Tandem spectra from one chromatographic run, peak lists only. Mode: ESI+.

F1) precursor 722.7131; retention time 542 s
{59.062|0.209, 369.352|0.071, 411.348|0.103, 425.363|0.116, 439.378|0.544, 449.365|0.051, 467.409|1.000, 495.442|0.174, 579.537|0.077, 601.519|0.097, 684.610|0.781, 699.496|0.388, 699.593|0.405, 722.715|0.709}

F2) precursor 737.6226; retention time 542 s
{425.365|0.104, 439.378|0.271, 463.382|0.055, 467.411|0.478, 495.442|0.106, 575.496|0.067, 579.537|0.061, 601.525|0.080, 684.613|0.403, 699.503|0.206, 699.596|0.259, 722.506|0.291, 722.630|1.000, 722.716|0.719}

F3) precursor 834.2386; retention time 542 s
{184.073|0.113, 461.362|0.054, 463.381|0.143, 465.394|0.133, 573.487|0.062, 599.505|0.107, 684.611|0.050, 722.633|0.104, 722.716|0.088, 737.566|0.053, 737.603|0.080, 743.625|0.070, 760.640|1.000, 834.242|0.169}

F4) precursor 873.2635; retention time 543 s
{184.073|0.075, 461.362|0.055, 463.379|0.093, 465.397|0.064, 599.510|0.083, 722.635|0.076, 722.707|0.049, 737.583|0.078, 737.634|0.053, 760.638|1.000, 834.248|0.263, 834.601|0.198, 834.724|0.116, 873.268|0.126}

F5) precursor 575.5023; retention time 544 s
{128.065|0.100, 147.117|0.096, 149.023|0.931, 150.026|0.241, 184.963|0.196, 187.150|0.099, 205.085|0.396, 206.090|0.173, 213.163|0.106, 268.982|0.197, 269.229|0.440, 279.158|0.866, 280.164|1.000, 575.495|0.531}

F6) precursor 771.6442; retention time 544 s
{59.063|0.099, 370.351|0.020, 523.477|0.038, 551.495|0.021, 575.502|0.024, 689.571|1.000, 689.669|0.021, 725.640|0.305, 754.565|0.032, 754.691|0.325, 771.642|0.498}

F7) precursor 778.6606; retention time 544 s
{491.342|0.034, 523.473|0.070, 551.508|0.032, 575.504|0.025, 689.567|1.000, 725.644|0.296, 743.620|0.156, 754.600|0.052, 754.683|0.207, 754.717|0.078, 754.779|0.032, 771.564|0.037, 771.635|0.722, 778.664|0.209}

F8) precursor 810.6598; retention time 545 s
{184.073|0.339, 489.400|0.051, 523.464|0.040, 537.456|0.109, 551.497|0.040, 565.485|0.068, 689.566|0.516, 725.648|0.171, 743.623|0.149, 754.694|0.165, 771.647|0.353, 778.660|0.186, 782.573|1.000, 782.697|0.112}

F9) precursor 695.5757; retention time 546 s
{135.116|0.028, 147.116|0.037, 161.130|0.033, 175.147|0.021, 189.163|0.018, 203.176|0.017, 243.213|0.019, 303.146|0.067, 303.234|0.118, 327.233|0.067, 367.337|0.031, 369.351|0.525, 580.536|0.568, 695.577|1.000}

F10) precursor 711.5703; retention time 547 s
{343.225|0.053, 411.347|0.099, 412.351|0.056, 437.365|0.049, 439.380|0.047, 465.395|0.053, 466.399|0.033, 493.427|0.104, 494.429|0.073, 521.458|0.094, 522.460|0.065, 549.488|0.045, 550.492|0.036, 711.575|1.000}

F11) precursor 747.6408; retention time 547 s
{59.063|0.142, 367.225|0.039, 711.573|0.045, 735.571|0.799, 747.640|1.000}

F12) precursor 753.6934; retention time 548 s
{88.112|0.030, 735.565|0.302, 747.640|1.000}

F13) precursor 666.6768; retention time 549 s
{279.232|0.028, 369.353|0.076, 370.356|0.031, 371.359|0.024, 640.629|1.000, 647.461|0.137, 647.578|0.489, 648.663|0.131, 666.669|0.300}

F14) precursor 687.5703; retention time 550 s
{319.224|0.041, 360.352|0.296, 640.629|0.998, 687.568|1.000}

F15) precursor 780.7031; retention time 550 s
{437.358|0.065, 439.377|0.624, 463.379|0.070, 465.392|0.052, 491.409|0.198, 519.441|1.000, 547.472|0.209, 549.484|0.111, 575.508|0.113, 577.521|0.213, 736.646|0.964, 745.620|0.059, 751.577|0.246, 751.654|0.216}

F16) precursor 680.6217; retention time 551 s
{551.328|0.005, 607.391|0.009, 645.644|0.011, 662.669|0.010, 663.454|0.030, 678.456|0.049, 680.621|1.000}

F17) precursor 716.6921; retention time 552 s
{59.062|0.318, 243.209|0.016, 303.230|0.032, 367.337|0.043, 369.351|0.735, 671.575|0.218, 680.623|0.073, 706.613|0.136, 716.692|1.000}

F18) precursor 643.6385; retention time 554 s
{268.300|0.248, 286.312|0.042, 368.388|0.092, 369.352|0.100, 371.359|0.085, 618.653|0.320, 636.666|0.948, 643.640|1.000}

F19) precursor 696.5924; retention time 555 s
{293.213|0.024, 311.222|0.062, 339.290|0.027, 360.352|0.149, 369.352|0.396, 397.368|0.038, 581.543|0.041, 618.654|0.030, 636.663|0.115, 640.631|1.000, 643.640|0.230, 658.649|0.087, 661.611|0.094, 696.595|0.658}

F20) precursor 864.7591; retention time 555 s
{549.490|0.121, 551.503|0.192, 563.467|0.225, 565.482|0.262, 573.488|0.231, 575.504|0.241, 577.518|0.208, 589.484|0.321, 591.494|0.215, 829.728|0.467, 845.724|0.134, 855.747|0.987, 862.748|1.000, 864.763|0.755}

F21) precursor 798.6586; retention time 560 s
{525.395|0.023, 575.503|0.066, 736.642|0.022, 767.616|0.147, 793.633|1.000, 798.658|0.147}

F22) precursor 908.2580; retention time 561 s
{575.504|0.123, 577.516|0.166, 589.484|0.388, 591.500|0.261, 597.484|0.118, 599.503|0.075, 601.518|0.223, 615.499|0.302, 793.635|0.068, 838.694|0.169, 853.736|0.092, 871.737|0.384, 888.765|1.000, 908.259|0.558}

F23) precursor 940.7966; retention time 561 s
{285.222|0.034, 311.238|0.031, 577.519|0.121, 603.535|0.438, 623.502|0.131, 649.519|0.091, 884.774|0.036, 888.768|0.049, 905.760|0.852, 908.264|0.039, 919.743|0.889, 929.698|0.037, 929.793|0.910, 940.799|1.000}

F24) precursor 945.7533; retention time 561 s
{285.220|0.008, 577.518|0.041, 601.520|0.009, 603.536|0.126, 623.504|0.037, 625.516|0.009, 649.520|0.024, 905.762|0.257, 910.801|0.008, 919.733|0.142, 929.793|0.142, 940.709|0.013, 940.797|0.243, 945.752|1.000}

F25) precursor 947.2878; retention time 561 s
{603.539|0.037, 905.761|0.102, 919.739|0.052, 929.791|0.047, 940.793|0.117, 945.755|1.000, 947.291|0.108}

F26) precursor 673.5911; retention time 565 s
{147.117|0.029, 161.131|0.030, 179.142|0.027, 243.214|0.022, 277.216|0.135, 295.228|0.221, 369.353|1.000, 495.270|0.042, 551.321|0.024, 607.394|0.045, 650.686|0.101, 663.453|0.149, 663.575|0.311, 673.596|0.070}

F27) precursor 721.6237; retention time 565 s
{59.062|0.092, 183.174|0.042, 239.236|0.027, 411.349|0.061, 439.379|0.887, 467.410|0.548, 495.443|1.000, 523.475|0.333, 551.505|0.165, 712.650|0.577, 721.625|0.872}

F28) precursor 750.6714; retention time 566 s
{88.112|0.137, 439.376|0.146, 451.382|0.040, 453.390|0.039, 467.411|0.084, 477.391|0.052, 495.440|0.182, 523.470|0.058, 549.488|0.124, 712.647|0.126, 721.491|0.098, 721.625|0.469, 733.573|0.323, 750.667|1.000}

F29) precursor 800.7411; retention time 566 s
{439.382|0.078, 451.381|0.047, 453.396|0.070, 467.407|0.053, 477.398|0.084, 479.405|0.060, 495.441|0.095, 549.490|0.197, 721.620|0.369, 733.576|0.224, 750.560|0.255, 750.671|1.000, 782.738|0.059, 800.747|0.067}

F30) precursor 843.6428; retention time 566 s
{264.267|0.033, 477.398|0.040, 495.441|0.039, 549.489|0.104, 712.643|0.052, 718.606|0.049, 721.480|0.038, 721.625|0.154, 733.576|0.119, 750.563|0.144, 750.666|0.578, 782.739|0.098, 800.674|0.211, 843.653|1.000}

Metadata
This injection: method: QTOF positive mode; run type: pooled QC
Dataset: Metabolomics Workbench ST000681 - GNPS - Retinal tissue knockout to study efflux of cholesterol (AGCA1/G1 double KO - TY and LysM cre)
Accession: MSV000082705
